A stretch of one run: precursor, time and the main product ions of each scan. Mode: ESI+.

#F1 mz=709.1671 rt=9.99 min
158.9607 <135> 198.8605 <54> 200.9515 <999> 216.9342 <72> 218.9193 <57> 226.9532 <361> 232.9011 <80> 242.9411 <109> 310.8316 <93> 336.9269 <129> 368.8827 <88> 371.1649 <52> 404.9138 <55> 707.1675 <206> 707.4589 <271> 709.1639 <796>

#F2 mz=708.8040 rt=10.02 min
90.9760 <169> 158.9637 <266> 174.9565 <52> 200.9515 <999> 216.9197 <69> 218.9166 <72> 226.9514 <458> 232.9100 <119> 300.9030 <54> 310.9239 <87> 336.9279 <186> 368.8858 <59> 370.8888 <61> 378.9125 <60> 404.9252 <83> 705.7961 <68> 706.4799 <62> 707.1678 <157>

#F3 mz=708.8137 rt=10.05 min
158.9637 <130> 174.9525 <108> 200.9515 <999> 216.9234 <79> 218.9191 <81> 226.9516 <236> 232.9121 <79> 242.9422 <65> 252.8827 <52> 336.9284 <198> 378.9081 <73> 380.8245 <49> 686.7997 <51> 707.1740 <192>

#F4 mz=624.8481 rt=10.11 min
158.9630 <57> 216.9218 <123> 226.9504 <132> 475.9939 <41> 477.9924 <53> 540.0081 <114> 558.0158 <42> 622.0305 <999> 623.0316 <189>

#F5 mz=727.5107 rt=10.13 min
90.9755 <69> 158.9630 <215> 200.9511 <249> 201.9550 <49> 216.9216 <241> 218.9182 <86> 226.9509 <549> 252.8755 <173> 320.8636 <120> 352.8931 <63> 354.9104 <45> 388.8473 <82> 456.8398 <49> 685.4393 <175> 686.4456 <181> 704.4461 <65> 727.5090 <999>

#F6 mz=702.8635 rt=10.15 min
90.9760 <77> 158.9629 <268> 200.9513 <79> 216.9240 <43> 226.9513 <999> 227.9527 <49> 362.9261 <124> 430.9113 <92>

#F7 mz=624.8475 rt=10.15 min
158.9638 <64> 216.9218 <79> 226.9517 <115> 540.0073 <141> 622.0291 <999> 623.0330 <162>

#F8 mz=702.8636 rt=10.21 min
90.9763 <96> 158.9623 <302> 200.9500 <92> 226.9519 <999> 227.9548 <42> 294.9380 <73> 362.9247 <146>

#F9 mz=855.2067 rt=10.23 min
90.9732 <10> 158.9642 <52> 174.9511 <17> 200.9498 <43> 216.9219 <41> 226.9515 <101> 242.9397 <22> 294.9398 <16> 310.9292 <52> 320.8603 <14> 336.9261 <19> 344.8708 <10> 352.8992 <14> 355.0699 <19> 378.9172 <56> 379.9149 <11> 388.8488 <13> 446.9026 <31> 514.8846 <26> 582.7809 <11> 582.8762 <25> 855.2051 <999>

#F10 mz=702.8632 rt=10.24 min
90.9762 <64> 158.9634 <270> 200.9518 <104> 226.9502 <999> 294.9385 <49> 362.9268 <151> 430.9116 <73>

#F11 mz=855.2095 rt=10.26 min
90.9760 <120> 158.9631 <225> 200.9523 <307> 216.9225 <194> 226.9516 <837> 227.9523 <89> 242.9360 <135> 294.9379 <80> 310.9302 <230> 320.8600 <71> 336.9316 <76> 352.8964 <93> 354.8936 <71> 378.8212 <84> 378.9178 <347> 412.8557 <70> 446.9012 <295> 514.7988 <74> 514.8912 <121> 582.8771 <89> 853.6028 <76> 855.2077 <999>

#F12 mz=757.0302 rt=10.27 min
90.9758 <107> 158.9648 <294> 190.9219 <63> 200.9531 <155> 216.9221 <690> 218.9201 <172> 226.9516 <999> 284.9078 <61> 294.9375 <65> 326.8975 <43> 336.9364 <56> 352.8987 <296> 354.8890 <49> 362.9254 <128> 394.8854 <50> 420.8831 <174> 430.9229 <52> 488.8788 <97> 712.3672 <43> 755.4522 <62> 755.5251 <62> 757.0275 <903>

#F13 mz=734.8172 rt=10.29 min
158.9638 <572> 200.9512 <558> 216.9226 <174> 226.9519 <999> 264.9232 <54> 294.9415 <67> 336.9270 <175> 362.9288 <125> 378.9133 <71> 394.8883 <68> 396.8799 <58> 404.9148 <64>

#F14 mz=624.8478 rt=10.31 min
90.9753 <69> 158.9637 <108> 216.9232 <125> 218.9181 <42> 226.9512 <191> 477.9900 <52> 540.0079 <105> 558.0189 <47> 622.0284 <999> 623.0311 <172>

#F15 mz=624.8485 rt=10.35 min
158.9633 <65> 216.9224 <120> 226.9502 <195> 477.9915 <51> 540.0078 <97> 622.0294 <999> 623.0323 <166>

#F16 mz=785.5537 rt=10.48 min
90.9780 <181> 158.9623 <388> 174.9527 <175> 200.9515 <418> 208.8928 <80> 216.9214 <574> 218.9214 <123> 226.9517 <999> 242.9441 <105> 243.9432 <85> 294.9373 <96> 310.9289 <281> 320.8655 <124> 326.9037 <79> 336.9292 <168> 352.8987 <123> 362.9312 <118> 378.9174 <311> 446.9018 <220> 783.1896 <317> 783.5353 <77> 785.5545 <769>

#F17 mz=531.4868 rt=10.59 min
90.9762 <138> 158.9644 <211> 190.9225 <59> 192.9214 <23> 200.9515 <320> 226.9502 <107> 531.4876 <999>

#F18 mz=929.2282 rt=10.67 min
90.9762 <76> 158.9623 <191> 200.9507 <122> 216.9226 <145> 226.9509 <502> 227.9515 <26> 294.9338 <26> 336.9258 <30> 352.8963 <107> 354.8894 <24> 362.9240 <76> 384.8564 <47> 394.8820 <50> 420.8869 <113> 430.9133 <90> 462.8756 <26> 488.8721 <67> 530.8582 <31> 556.8550 <35> 572.8378 <27> 590.8292 <25> 929.2265 <999>

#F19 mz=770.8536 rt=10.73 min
90.9768 <71> 158.9645 <209> 200.9505 <89> 216.9235 <88> 226.9516 <999> 227.9539 <70> 294.9399 <94> 362.9272 <261> 430.9150 <120>

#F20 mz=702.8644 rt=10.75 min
90.9766 <87> 158.9639 <250> 200.9523 <42> 216.9227 <47> 226.9517 <999> 362.9267 <126>

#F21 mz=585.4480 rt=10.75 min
90.9750 <148> 158.9641 <743> 174.9524 <175> 184.8904 <123> 200.9523 <196> 216.9228 <371> 226.9523 <637> 248.8837 <127> 386.2477 <116> 582.4007 <258> 583.3922 <199> 585.4479 <999>

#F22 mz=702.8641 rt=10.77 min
90.9757 <60> 158.9640 <250> 200.9513 <44> 226.9507 <999> 227.9540 <50> 294.9369 <59> 362.9259 <122> 430.9119 <49>

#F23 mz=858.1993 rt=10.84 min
90.9769 <113> 158.9641 <297> 190.9242 <85> 200.9530 <338> 216.9229 <367> 218.9213 <93> 226.9514 <999> 242.9385 <65> 243.9416 <79> 310.9301 <152> 336.9297 <134> 352.8939 <275> 362.9260 <186> 378.9155 <251> 380.9212 <70> 394.8738 <67> 404.9220 <96> 420.8842 <202> 430.9130 <124> 446.9017 <109> 520.8332 <69> 858.2031 <533>

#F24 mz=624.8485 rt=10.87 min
90.9768 <62> 158.9636 <175> 200.9526 <42> 216.9226 <267> 218.9213 <53> 226.9512 <404> 352.9002 <56> 477.9900 <42> 540.0071 <115> 622.0303 <999> 623.0373 <206>

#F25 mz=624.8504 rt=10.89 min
90.9763 <95> 158.9633 <225> 200.9521 <58> 216.9215 <226> 218.9189 <79> 226.9520 <450> 475.9951 <54> 477.9959 <45> 540.0101 <124> 558.0239 <63> 622.0298 <999> 623.0298 <182>

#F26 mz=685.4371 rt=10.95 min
90.9753 <27> 158.9640 <83> 200.9506 <15> 206.8908 <9> 208.8894 <12> 216.9226 <184> 218.9188 <45> 226.9513 <163> 284.9121 <9> 294.9406 <8> 326.8969 <9> 342.8639 <26> 344.8673 <10> 352.9010 <11> 353.9040 <8> 362.9302 <10> 404.9191 <13> 410.8537 <9> 412.8568 <13> 420.8919 <9> 472.9024 <12> 685.4372 <999>

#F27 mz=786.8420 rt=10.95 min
90.9756 <126> 124.0880 <121> 158.9629 <175> 200.9530 <164> 216.9214 <274> 218.9188 <79> 226.9517 <999> 242.9398 <90> 284.9114 <58> 294.9381 <54> 310.9272 <116> 336.9349 <67> 352.8976 <83> 362.9325 <92> 378.9185 <139> 394.8928 <56> 412.8605 <58> 446.9088 <119> 514.8862 <51> 783.1926 <69> 784.1835 <58> 785.1907 <65>

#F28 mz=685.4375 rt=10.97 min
158.9639 <7> 216.9221 <16> 218.9218 <5> 226.9508 <19> 685.4368 <999>

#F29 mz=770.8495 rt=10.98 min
90.9755 <59> 158.9639 <228> 200.9532 <77> 216.9228 <73> 226.9504 <999> 227.9541 <56> 294.9382 <115> 362.9281 <206> 430.9133 <121>

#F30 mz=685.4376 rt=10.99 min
158.9646 <6> 216.9216 <15> 218.9194 <6> 226.9522 <12> 685.4366 <999>

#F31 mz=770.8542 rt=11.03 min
90.9761 <44> 158.9641 <157> 200.9509 <43> 216.9246 <48> 226.9517 <999> 294.9367 <44> 362.9261 <168> 430.9135 <114>

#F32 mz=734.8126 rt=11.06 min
90.9760 <50> 158.9644 <452> 200.9514 <255> 216.9229 <208> 226.9514 <999> 294.9382 <55> 326.8962 <46> 352.8994 <51> 362.9240 <70> 430.9135 <57>

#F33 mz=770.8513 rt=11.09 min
158.9639 <160> 200.9515 <49> 226.9511 <999> 294.9393 <67> 362.9280 <196> 430.9135 <103>

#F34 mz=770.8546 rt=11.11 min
158.9628 <147> 226.9511 <999> 294.9401 <59> 362.9262 <211> 430.9142 <115>

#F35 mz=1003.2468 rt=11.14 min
158.9651 <217> 200.9529 <162> 216.9254 <122> 218.9224 <45> 226.9512 <999> 227.9527 <59> 294.9399 <128> 336.9313 <142> 352.9008 <57> 362.9239 <169> 394.8830 <82> 404.9101 <45> 412.8572 <49> 420.8895 <97> 430.9148 <118> 462.8753 <63> 472.8980 <81> 498.8998 <63> 530.8586 <57> 566.9006 <53> 598.8522 <54> 1003.2479 <587>

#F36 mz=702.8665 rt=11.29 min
90.9772 <69> 158.9647 <396> 226.9514 <999> 227.9545 <41> 294.9399 <60> 362.9266 <105>

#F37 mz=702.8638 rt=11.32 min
90.9759 <75> 158.9639 <320> 200.9514 <50> 226.9508 <999> 294.9388 <60> 362.9247 <152> 430.9137 <46>

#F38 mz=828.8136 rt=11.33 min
158.9638 <266> 200.9523 <47> 216.9223 <370> 218.9199 <142> 226.9517 <999> 294.9403 <91> 352.9000 <300> 354.8956 <101> 362.9259 <152> 420.8867 <210> 421.8914 <41> 422.8801 <110> 430.9133 <146> 488.8713 <76>

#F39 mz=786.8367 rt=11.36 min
90.9760 <81> 135.0010 <54> 158.9637 <335> 200.9520 <239> 216.9235 <304> 218.9185 <68> 226.9512 <999> 242.9479 <81> 243.9402 <63> 310.9279 <180> 336.9265 <185> 362.9223 <98> 378.9146 <202> 379.9151 <91> 447.9002 <54> 784.1868 <61> 785.1948 <66>

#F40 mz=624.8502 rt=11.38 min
90.9765 <77> 158.9633 <215> 216.9223 <251> 218.9212 <59> 226.9506 <400> 352.8965 <53> 540.0089 <67> 558.0200 <53> 622.0296 <999> 623.0311 <167>

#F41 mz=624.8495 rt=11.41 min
90.9754 <86> 158.9642 <243> 200.9503 <48> 216.9220 <399> 218.9190 <84> 226.9511 <545> 475.9966 <42> 477.9978 <45> 540.0059 <116> 559.5170 <41> 622.0299 <999> 623.0334 <212>

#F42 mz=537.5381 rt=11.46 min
200.9519 <128> 281.2949 <170> 282.2798 <999> 283.2834 <215> 299.3060 <174>

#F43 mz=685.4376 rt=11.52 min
64.9793 <26> 148.9342 <35> 158.9644 <83> 200.9511 <36> 208.8886 <30> 216.9225 <239> 218.9197 <65> 226.9508 <308> 336.9236 <41> 343.2229 <29> 344.8724 <28> 352.8944 <83> 362.9226 <33> 685.4387 <999>

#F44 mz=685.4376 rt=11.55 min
80.9481 <28> 90.9758 <30> 140.0666 <25> 158.9628 <146> 200.9541 <58> 216.9229 <267> 218.9181 <93> 226.9511 <229> 276.8779 <28> 284.9083 <37> 342.8710 <25> 344.9380 <31> 352.8965 <42> 354.8925 <26> 683.5793 <24> 685.4373 <999>

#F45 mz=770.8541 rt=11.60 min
158.9635 <220> 226.9515 <999> 227.9562 <43> 294.9394 <106> 362.9276 <260> 430.9143 <130>

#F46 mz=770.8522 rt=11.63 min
90.9768 <58> 158.9636 <152> 226.9516 <999> 294.9400 <88> 362.9265 <256> 430.9142 <112>

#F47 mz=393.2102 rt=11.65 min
90.9770 <105> 158.9639 <77> 226.9485 <47> 391.2020 <121> 393.2091 <999>

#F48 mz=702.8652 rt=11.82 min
90.9764 <82> 158.9643 <263> 226.9516 <999> 227.9571 <53> 294.9393 <65> 362.9267 <146> 430.9147 <47>

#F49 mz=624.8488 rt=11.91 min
90.9767 <114> 158.9642 <212> 200.9529 <61> 216.9229 <245> 218.9221 <64> 226.9514 <464> 475.9925 <40> 477.9888 <71> 540.0089 <160> 558.0169 <50> 622.0298 <999> 623.0311 <191>

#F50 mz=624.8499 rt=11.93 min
90.9763 <59> 158.9637 <162> 200.9515 <43> 216.9215 <207> 218.9210 <95> 226.9514 <300> 352.8983 <42> 477.9918 <47> 540.0065 <99> 622.0288 <999> 623.0344 <156>

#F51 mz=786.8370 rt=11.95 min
90.9748 <68> 158.9644 <433> 200.9529 <275> 216.9242 <320> 218.9221 <85> 226.9514 <999> 242.9409 <80> 243.9411 <228> 294.9339 <51> 310.9262 <82> 336.9254 <88> 352.8869 <80> 362.9272 <180> 378.9140 <82> 379.9163 <56> 388.8481 <55> 430.9124 <145> 447.9039 <106> 472.9104 <69> 783.5312 <64> 784.2060 <52>

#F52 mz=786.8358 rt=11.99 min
90.9761 <213> 158.9633 <286> 200.9508 <186> 202.9524 <60> 216.9230 <308> 218.9236 <120> 226.9508 <999> 242.9415 <100> 243.9392 <174> 294.9379 <100> 310.9309 <71> 311.9276 <101> 336.9272 <98> 352.8968 <85> 362.9264 <134> 378.9144 <96> 420.8852 <70> 430.9131 <95> 446.9027 <63> 447.9006 <58> 783.6987 <54>

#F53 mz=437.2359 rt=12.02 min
80.9471 <42> 90.9759 <71> 107.9676 <64> 162.9977 <54> 184.8913 <50> 437.2367 <999>

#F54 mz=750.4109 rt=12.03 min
216.9215 <72> 226.9507 <108> 709.3818 <999> 710.3846 <440> 711.3846 <561> 712.3851 <209>

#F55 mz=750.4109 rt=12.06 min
216.9216 <48> 226.9503 <46> 709.3829 <999> 710.3866 <476> 711.3823 <539> 712.3856 <183>

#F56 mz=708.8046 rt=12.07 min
64.9778 <78> 158.9636 <188> 200.9523 <999> 216.9233 <277> 218.9212 <48> 226.9518 <350> 232.9165 <42> 243.9428 <104> 336.9259 <195> 368.8887 <43> 378.9125 <45> 404.9167 <47> 707.1703 <61>

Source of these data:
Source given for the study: Marine Sediment
Instrument: impact
This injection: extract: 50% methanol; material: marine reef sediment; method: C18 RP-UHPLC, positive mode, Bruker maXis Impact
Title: SEED Sediment Samples Dec 2018
